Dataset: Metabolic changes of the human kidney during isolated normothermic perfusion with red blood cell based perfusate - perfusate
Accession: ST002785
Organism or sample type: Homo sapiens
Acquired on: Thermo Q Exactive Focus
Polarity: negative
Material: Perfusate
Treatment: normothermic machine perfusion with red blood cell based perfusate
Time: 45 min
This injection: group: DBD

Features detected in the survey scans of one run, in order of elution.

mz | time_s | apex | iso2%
222.046 | 469 | 7.6e4 | -
378.150 | 469 | 5.9e4 | -
211.072 | 469 | 5.8e4 | -
372.183 | 469 | 4.7e4 | -
232.105 | 469 | 4.2e4 | -
264.072 | 469 | 3.6e4 | -
161.045 | 470 | 1.8e5 | -
192.856 | 470 | 6.4e4 | -
167.834 | 471 | 3.8e4 | -
90.019 | 472 | 6.7e4 | -
105.038 | 473 | 2.9e5 | -
136.051 | 473 | 8.0e4 | -
220.049 | 473 | 2.7e5 | -
219.037 | 473 | 7.0e4 | -
216.036 | 473 | 2.4e5 | -
218.033 | 473 | 7.9e4 | -
123.048 | 474 | 2.7e5 | -
154.062 | 474 | 7.3e4 | -
250.076 | 474 | 4.2e4 | -
245.062 | 475 | 1.5e5 | -
124.066 | 475 | 6.8e4 | -
372.129 | 475 | 5.4e4 | -
223.080 | 475 | 4.9e4 | -
116.972 | 475 | 3.9e4 | -
74.024 | 476 | 1.8e5 | -
367.105 | 476 | 3.8e4 | -
181.063 | 476 | 2.2e5 | -
113.024 | 476 | 1.1e5 | -
185.093 | 477 | 9.1e4 | -
380.169 | 477 | 8.7e4 | -
327.100 | 477 | 7.8e4 | -
143.023 | 477 | 5.4e4 | -
149.055 | 477 | 3.2e5 | -
159.939 | 477 | 1.4e5 | -
182.066 | 477 | 3.0e5 | -
184.073 | 477 | 2.2e5 | -
244.094 | 477 | 1.3e5 | -
143.035 | 477 | 1.2e5 | -
365.139 | 477 | 1.1e5 | -
278.118 | 477 | 7.4e4 | -
246.100 | 477 | 6.5e4 | -
168.089 | 477 | 3.5e4 | -
71.014 | 478 | 6.0e4 | -
275.108 | 480 | 1.4e5 | -
242.087 | 480 | 1.7e5 | -
247.068 | 480 | 1.1e5 | -
247.124 | 480 | 4.2e4 | -
267.079 | 480 | 4.2e4 | -
149.045 | 480 | 3.7e4 | -
279.984 | 480 | 3.4e4 | -
183.069 | 481 | 6.6e4 | -
190.052 | 482 | 3.1e5 | -
187.042 | 482 | 3.0e5 | -
193.062 | 482 | 8.3e4 | -
189.055 | 482 | 7.1e4 | -
186.045 | 482 | 6.5e4 | -
156.027 | 482 | 3.7e4 | -
350.155 | 483 | 7.7e4 | -
84.009 | 484 | 3.0e5 | -
379.081 | 484 | 3.5e4 | -
120.035 | 485 | 1.7e5 | -
256.976 | 485 | 6.8e4 | -
123.027 | 485 | 4.4e4 | -
246.075 | 485 | 4.1e4 | -
238.080 | 486 | 2.0e5 | -
149.097 | 486 | 8.0e4 | -
156.912 | 486 | 6.9e4 | -
167.083 | 486 | 4.9e4 | -
281.098 | 487 | 7.3e4 | -
218.103 | 487 | 2.4e5 | -
147.066 | 487 | 1.8e5 | -
229.144 | 487 | 1.4e5 | -
167.021 | 487 | 6.4e4 | -
158.910 | 488 | 3.5e4 | -
117.049 | 489 | 3.6e4 | -
125.900 | 489 | 3.6e4 | -
119.069 | 489 | 3.4e4 | -
286.025 | 490 | 1.5e5 | -
271.103 | 490 | 4.8e4 | -
270.992 | 490 | 1.9e5 | -
266.088 | 490 | 6.6e4 | -
75.009 | 491 | 1.1e5 | -
171.041 | 492 | 7.3e4 | -
282.098 | 492 | 7.0e4 | -
152.996 | 493 | 1.5e5 | -
160.061 | 493 | 1.4e5 | -
119.000 | 493 | 3.8e4 | -
223.028 | 493 | 3.3e5 | 5
116.035 | 493 | 1.5e5 | -
229.119 | 495 | 2.4e5 | -
284.049 | 495 | 8.2e4 | -
251.997 | 495 | 3.9e4 | -
279.089 | 496 | 1.2e5 | -
199.969 | 496 | 1.2e5 | -
376.164 | 496 | 9.4e4 | -
292.115 | 496 | 8.2e4 | -
332.129 | 496 | 6.0e4 | -
306.993 | 496 | 5.1e4 | -
245.071 | 496 | 7.9e4 | -
211.001 | 496 | 4.0e4 | -
308.098 | 497 | 2.1e5 | -
369.120 | 497 | 1.7e5 | -
210.038 | 497 | 1.2e5 | -
374.145 | 497 | 1.1e5 | -
370.140 | 497 | 9.6e4 | -
213.013 | 497 | 8.6e4 | -
328.124 | 497 | 5.6e4 | -
185.993 | 497 | 5.4e4 | -
279.060 | 497 | 5.3e4 | -
311.108 | 497 | 5.0e4 | -
150.017 | 497 | 4.9e4 | -
368.124 | 497 | 4.8e4 | -
209.041 | 497 | 3.7e4 | -
227.960 | 497 | 3.3e5 | -
313.115 | 497 | 3.8e4 | -
125.900 | 497 | 3.6e4 | -
129.032 | 498 | 3.9e4 | -
315.142 | 498 | 1.1e5 | -
163.061 | 498 | 7.5e4 | -
415.121 | 499 | 1.0e5 | -
315.122 | 499 | 3.9e4 | -
227.077 | 499 | 6.5e4 | -
242.096 | 499 | 5.5e4 | -
227.129 | 499 | 4.1e4 | -
203.053 | 499 | 5.5e4 | -
207.068 | 500 | 4.6e4 | -
285.045 | 501 | 3.1e5 | -
280.997 | 501 | 6.0e4 | -
316.170 | 501 | 5.8e4 | -
263.075 | 501 | 4.2e4 | -
125.900 | 502 | 3.6e4 | -
215.129 | 502 | 6.0e4 | -
365.120 | 503 | 6.8e4 | -
326.088 | 503 | 2.2e5 | -
367.135 | 503 | 1.5e5 | -
127.076 | 503 | 9.4e4 | -
141.067 | 504 | 2.1e5 | -
284.982 | 504 | 1.5e5 | -
372.163 | 504 | 4.7e4 | -
261.007 | 505 | 9.3e4 | -
270.034 | 505 | 5.5e4 | -
267.060 | 505 | 4.2e4 | -
147.045 | 505 | 5.3e4 | -
327.091 | 505 | 3.8e4 | -
144.066 | 507 | 4.5e4 | -
125.900 | 507 | 4.2e4 | -
119.069 | 507 | 3.5e4 | -
218.103 | 508 | 4.8e4 | -
138.860 | 508 | 4.0e4 | -
191.031 | 510 | 6.0e4 | -
209.012 | 510 | 3.9e4 | -
152.996 | 511 | 3.6e4 | -
125.900 | 511 | 3.8e4 | -
123.902 | 513 | 1.1e5 | -
173.045 | 514 | 4.9e4 | -
346.993 | 515 | 3.8e4 | -
472.143 | 515 | 4.1e4 | -
356.098 | 516 | 5.7e4 | -
226.075 | 517 | 6.6e4 | -
187.072 | 518 | 2.3e5 | -
131.035 | 518 | 9.3e4 | -
223.028 | 518 | 6.6e4 | -
196.903 | 518 | 4.4e4 | -
222.947 | 518 | 4.4e4 | -
119.069 | 518 | 3.4e4 | -
125.900 | 519 | 4.5e4 | -
207.038 | 519 | 4.0e4 | -
212.089 | 520 | 8.9e4 | -
417.173 | 520 | 4.1e4 | -
132.091 | 520 | 3.6e4 | -
115.921 | 520 | 6.9e4 | -
195.906 | 521 | 1.7e5 | -
98.967 | 521 | 3.0e5 | -
135.894 | 521 | 2.2e5 | -
187.042 | 521 | 2.1e5 | -
190.052 | 521 | 2.1e5 | -
279.089 | 521 | 1.4e5 | -
132.900 | 521 | 1.1e5 | -
130.957 | 521 | 8.7e4 | -
282.099 | 521 | 6.8e4 | -
112.051 | 521 | 6.5e4 | -
192.911 | 521 | 6.3e4 | -
116.972 | 521 | 5.2e4 | -
125.900 | 522 | 3.8e4 | -
136.863 | 524 | 2.9e5 | -
223.061 | 524 | 5.3e4 | -
182.997 | 525 | 3.4e4 | -
116.035 | 525 | 4.8e4 | -
447.138 | 526 | 3.5e4 | -
298.039 | 527 | 2.7e5 | 5
411.109 | 530 | 9.7e4 | -
96.986 | 530 | 5.9e4 | -
125.900 | 530 | 4.0e4 | -
204.086 | 533 | 1.7e5 | -
250.068 | 533 | 4.6e4 | -
149.047 | 533 | 4.4e4 | -
146.046 | 534 | 3.0e5 | -
176.983 | 534 | 7.6e4 | -
287.082 | 536 | 9.6e4 | -
158.061 | 536 | 3.5e4 | -
137.035 | 536 | 7.9e4 | -
171.077 | 536 | 6.0e4 | -
178.072 | 537 | 3.6e4 | -
284.023 | 538 | 7.7e4 | -
191.031 | 539 | 4.0e4 | -
314.118 | 539 | 3.4e4 | -
173.056 | 540 | 9.5e4 | -
177.096 | 540 | 5.6e4 | -
154.965 | 541 | 2.5e5 | -
201.113 | 541 | 1.2e5 | -
227.960 | 542 | 5.6e4 | -
245.139 | 542 | 4.9e4 | -
140.986 | 545 | 9.7e4 | -
431.140 | 545 | 4.6e4 | -
149.047 | 546 | 6.8e4 | -
150.039 | 546 | 4.6e4 | -
214.022 | 548 | 5.2e4 | -
339.093 | 548 | 1.2e5 | -
243.135 | 548 | 7.2e4 | -
399.114 | 548 | 7.0e4 | -
434.115 | 549 | 4.1e4 | -
140.986 | 551 | 9.2e4 | -
126.905 | 551 | 5.1e4 | -
306.130 | 552 | 5.6e4 | -
167.021 | 552 | 4.8e4 | -
326.088 | 557 | 4.5e4 | -
402.089 | 557 | 1.5e5 | -
375.070 | 558 | 5.2e4 | -
141.067 | 559 | 5.2e4 | -
834.887 | 560 | 9.6e4 | -
140.986 | 560 | 9.1e4 | -
292.115 | 561 | 1.3e5 | -
283.078 | 561 | 3.5e4 | -
247.050 | 564 | 1.9e5 | -
209.041 | 564 | 4.6e4 | -
270.034 | 565 | 3.7e4 | -
140.986 | 567 | 9.5e4 | -
229.119 | 569 | 3.1e5 | -
467.152 | 569 | 6.8e4 | -
411.109 | 569 | 3.6e4 | -
262.069 | 569 | 8.2e4 | -
117.075 | 570 | 1.2e5 | -
198.074 | 570 | 7.7e4 | -
265.044 | 570 | 4.1e4 | -
119.001 | 571 | 3.9e4 | -
202.048 | 571 | 4.1e4 | -
276.054 | 571 | 3.4e4 | -
96.986 | 572 | 5.6e4 | -
131.037 | 572 | 3.7e4 | -
91.004 | 573 | 4.7e4 | -
208.985 | 574 | 3.1e5 | -
206.010 | 574 | 4.5e4 | -
332.084 | 574 | 2.2e5 | -
140.986 | 575 | 9.3e4 | -
187.097 | 576 | 2.7e5 | -
411.093 | 576 | 5.4e4 | -
119.070 | 578 | 4.1e4 | -
140.986 | 579 | 8.8e4 | -
135.030 | 580 | 6.5e4 | -
115.059 | 580 | 6.3e4 | -
196.059 | 582 | 6.7e4 | -
135.030 | 583 | 8.4e4 | -
157.976 | 584 | 4.0e4 | -
154.947 | 585 | 4.3e4 | -
135.030 | 585 | 1.1e5 | -
173.957 | 585 | 3.8e4 | -
141.061 | 587 | 3.5e4 | -
135.030 | 587 | 1.3e5 | -
160.061 | 587 | 7.6e4 | -
213.013 | 587 | 3.5e4 | -
346.992 | 588 | 2.0e5 | -
119.000 | 588 | 4.3e4 | -
101.981 | 590 | 3.9e4 | -
231.023 | 592 | 2.5e5 | -
135.030 | 592 | 2.2e5 | -
220.971 | 592 | 5.4e4 | -
96.986 | 593 | 4.9e4 | -
119.070 | 593 | 3.9e4 | -
144.975 | 593 | 3.4e4 | -
158.989 | 593 | 3.6e4 | -
223.020 | 595 | 1.5e5 | -
232.979 | 595 | 6.9e4 | -
428.103 | 595 | 1.4e5 | -
147.049 | 596 | 1.3e5 | -
143.991 | 596 | 4.0e4 | -
224.096 | 597 | 6.1e4 | -
450.085 | 597 | 5.4e4 | -
181.009 | 599 | 8.8e4 | -
189.997 | 599 | 7.0e4 | -
116.035 | 599 | 6.8e4 | -
119.000 | 599 | 4.7e4 | -
217.003 | 600 | 1.5e5 | -
119.070 | 600 | 3.6e4 | -
235.973 | 602 | 2.1e5 | -
187.072 | 602 | 1.6e5 | -
149.045 | 602 | 8.5e4 | -
140.986 | 602 | 5.8e4 | -
222.134 | 603 | 1.2e5 | -
201.025 | 604 | 7.9e4 | -
135.030 | 604 | 3.0e5 | -
145.098 | 604 | 1.3e5 | -
119.069 | 604 | 4.7e4 | -
225.061 | 606 | 5.6e4 | -
368.081 | 607 | 1.7e5 | -
236.971 | 607 | 1.3e5 | -
241.082 | 607 | 4.9e4 | -
326.109 | 608 | 5.5e4 | -
140.986 | 610 | 5.2e4 | -
283.029 | 610 | 4.5e4 | -
278.981 | 611 | 7.2e4 | -
240.080 | 612 | 2.4e5 | -
187.097 | 612 | 1.4e5 | -
122.033 | 612 | 3.7e4 | -
171.066 | 613 | 2.0e5 | -
243.055 | 613 | 5.5e4 | -
158.046 | 615 | 1.4e5 | -
119.000 | 615 | 4.8e4 | -
135.030 | 615 | 3.2e5 | -
157.061 | 615 | 5.2e4 | -
123.989 | 616 | 6.7e4 | -
615.174 | 618 | 3.6e4 | -
154.965 | 620 | 2.6e5 | -
119.070 | 620 | 4.7e4 | -
298.114 | 620 | 7.1e4 | -
128.035 | 621 | 2.9e5 | -
144.030 | 621 | 6.1e4 | -
157.050 | 622 | 1.5e5 | -
304.078 | 622 | 6.7e4 | -
128.035 | 623 | 3.0e5 | -
130.051 | 623 | 6.5e4 | -
90.047 | 623 | 5.1e4 | -
201.113 | 623 | 4.3e4 | -
375.126 | 623 | 5.9e4 | -
186.077 | 624 | 9.5e4 | -
404.104 | 624 | 9.7e4 | -
364.019 | 624 | 3.8e4 | -
170.043 | 625 | 1.2e5 | -
116.921 | 625 | 3.4e4 | -
187.965 | 626 | 5.4e4 | -
308.098 | 626 | 4.5e4 | -
158.046 | 626 | 1.3e5 | -
173.053 | 626 | 4.9e4 | -
308.060 | 626 | 4.8e4 | -
184.028 | 626 | 4.7e4 | -
208.934 | 626 | 3.7e4 | -
132.923 | 626 | 5.0e4 | -
122.033 | 626 | 4.5e4 | -
203.028 | 627 | 1.4e5 | -
89.044 | 627 | 1.3e5 | -
90.047 | 627 | 6.4e4 | -
214.039 | 627 | 3.6e4 | -
115.921 | 627 | 2.6e5 | -
200.054 | 627 | 7.4e4 | -
143.915 | 627 | 3.6e4 | -
259.091 | 628 | 3.9e4 | -
130.022 | 629 | 6.2e4 | -
119.070 | 629 | 4.5e4 | -
151.026 | 629 | 1.9e5 | -
96.986 | 629 | 4.4e4 | -
304.052 | 630 | 7.5e4 | -
119.000 | 630 | 4.8e4 | -
194.038 | 630 | 4.8e4 | -
292.016 | 630 | 4.4e4 | -
370.060 | 631 | 8.1e4 | -
301.061 | 632 | 1.1e5 | -
147.021 | 632 | 8.7e4 | -
271.102 | 634 | 5.9e4 | -
439.130 | 634 | 3.6e4 | -
152.044 | 635 | 1.3e5 | -
283.113 | 635 | 1.2e5 | -
173.093 | 636 | 4.2e4 | -
143.035 | 636 | 7.5e4 | -
119.069 | 636 | 4.6e4 | -
182.068 | 636 | 3.4e4 | -
212.065 | 636 | 1.2e5 | -
215.040 | 636 | 1.1e5 | -
417.148 | 637 | 2.0e5 | -
152.002 | 637 | 4.3e4 | -
122.033 | 638 | 4.7e4 | -
261.134 | 638 | 3.4e4 | -
289.995 | 638 | 3.4e4 | -
555.153 | 640 | 6.4e4 | -
166.022 | 641 | 2.7e5 | -
152.986 | 641 | 6.6e4 | -
353.149 | 641 | 5.1e4 | -
231.087 | 642 | 3.6e4 | -
416.144 | 642 | 1.0e5 | -
173.045 | 642 | 7.1e4 | -
247.990 | 643 | 2.7e5 | -
159.030 | 643 | 6.0e4 | -
122.033 | 643 | 4.4e4 | -
237.949 | 643 | 3.6e4 | -
235.953 | 643 | 1.5e5 | -
328.016 | 643 | 1.0e5 | -
249.986 | 643 | 3.5e4 | -
189.077 | 643 | 6.2e4 | -
233.103 | 643 | 4.5e4 | -
203.056 | 644 | 1.4e5 | -
191.056 | 644 | 8.2e4 | -
263.113 | 644 | 5.6e4 | -
